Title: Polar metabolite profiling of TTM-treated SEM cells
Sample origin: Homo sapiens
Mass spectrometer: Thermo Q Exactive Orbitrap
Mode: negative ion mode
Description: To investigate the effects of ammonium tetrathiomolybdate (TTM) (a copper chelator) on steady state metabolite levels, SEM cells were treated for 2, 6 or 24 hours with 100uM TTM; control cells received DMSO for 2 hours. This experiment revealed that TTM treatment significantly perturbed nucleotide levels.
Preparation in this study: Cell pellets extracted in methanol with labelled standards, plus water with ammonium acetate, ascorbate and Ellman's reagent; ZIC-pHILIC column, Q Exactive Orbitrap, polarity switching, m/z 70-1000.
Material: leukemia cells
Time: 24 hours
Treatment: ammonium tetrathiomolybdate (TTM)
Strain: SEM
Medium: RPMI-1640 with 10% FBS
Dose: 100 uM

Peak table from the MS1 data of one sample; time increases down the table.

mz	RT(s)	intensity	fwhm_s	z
283.066	541	7.1e5	46	-
466.088	542	1.8e6	20	-
300.072	542	9.5e5	20	-
113.035	542	7.6e5	24	-
236.020	542	5.4e5	20	-
111.020	542	5.3e5	18	-
342.062	542	4.8e5	15	-
81.046	542	4.0e5	105	-
73.029	542	2.9e5	29	-
496.032	542	2.8e5	10	-
390.084	542	2.7e5	8	-
185.154	542	2.4e5	5	-
242.030	542	2.4e5	7	-
186.040	542	2.1e5	13	-
249.042	543	3.5e6	6	-
419.063	543	2.3e6	23	1
325.058	543	1.5e6	27	-
418.067	543	8.3e5	17	-
391.068	543	6.1e5	24	-
109.040	543	3.4e5	38	-
437.074	544	3.2e6	14	-
456.086	544	1.3e6	16	-
127.051	544	7.5e5	10	-
263.088	544	4.7e5	31	-
293.068	544	3.9e5	15	-
595.095	544	3.0e5	5	-
183.049	544	2.8e5	34	-
165.019	546	2.1e6	24	-
121.029	546	1.9e6	142	-
421.079	546	7.3e5	30	-
323.042	546	3.9e5	20	-
178.992	546	3.6e5	104	-
271.003	546	3.3e5	8	-
173.045	547	1.3e6	30	-
409.078	547	1.2e6	22	-
208.054	547	7.4e5	16	-
435.058	547	6.6e5	21	-
478.067	547	3.4e5	12	-
352.086	547	2.8e5	35	-
114.056	547	2.7e5	12	-
191.056	547	2.7e5	10	-
483.115	547	2.5e5	10	-
242.066	547	2.5e5	9	-
266.087	548	1.8e6	51	-
247.093	548	3.7e5	22	-
240.014	548	3.5e5	10	-
509.094	548	3.4e5	17	-
352.068	548	3.0e5	12	-
129.055	549	6.7e5	77	-
178.035	549	4.6e5	17	-
86.025	549	2.8e5	8	-
185.082	549	2.0e5	8	-
218.066	550	7.3e5	37	-
397.025	550	6.0e5	22	-
314.088	550	2.3e5	7	-
354.046	550	2.0e5	9	-
184.025	551	2.7e6	54	-
171.029	551	2.1e6	28	-
497.094	551	1.0e6	13	-
295.047	551	7.4e5	32	-
236.049	551	6.7e5	36	-
279.071	551	5.0e5	38	-
140.035	551	4.6e5	67	-
475.001	551	4.4e5	21	-
346.991	551	3.8e5	32	-
408.083	551	3.3e5	23	-
152.035	552	1.5e6	17	-
297.882	552	1.3e6	23	-
396.970	552	9.9e5	8	-
155.000	552	6.8e5	10	-
136.040	552	6.2e5	35	-
188.028	552	4.7e5	8	-
135.025	552	3.1e5	7	-
374.090	552	2.5e5	8	-
131.046	554	2.3e6	15	-
166.054	554	1.2e6	91	-
379.068	554	8.8e5	22	-
259.984	554	7.4e5	7	-
96.977	554	5.2e5	119	-
224.056	554	3.8e5	36	-
155.046	554	3.7e5	15	-
495.079	554	3.5e5	10	-
261.072	555	3.3e6	15	1
257.981	555	3.1e6	6	-
277.037	555	3.1e6	23	1
295.884	555	2.2e6	15	-
168.030	555	1.8e6	40	-
249.042	555	1.3e6	6	-
172.957	555	9.9e5	25	-
439.089	555	8.9e5	37	-
305.032	555	8.5e5	37	-
255.050	555	7.5e5	27	-
143.035	555	7.0e5	65	-
166.051	555	5.6e5	17	-
275.021	555	5.1e5	19	-
394.992	555	5.1e5	21	-
299.879	555	3.7e5	10	-
375.074	555	3.2e5	20	-
154.947	555	3.2e5	20	-
427.035	555	3.1e5	14	-
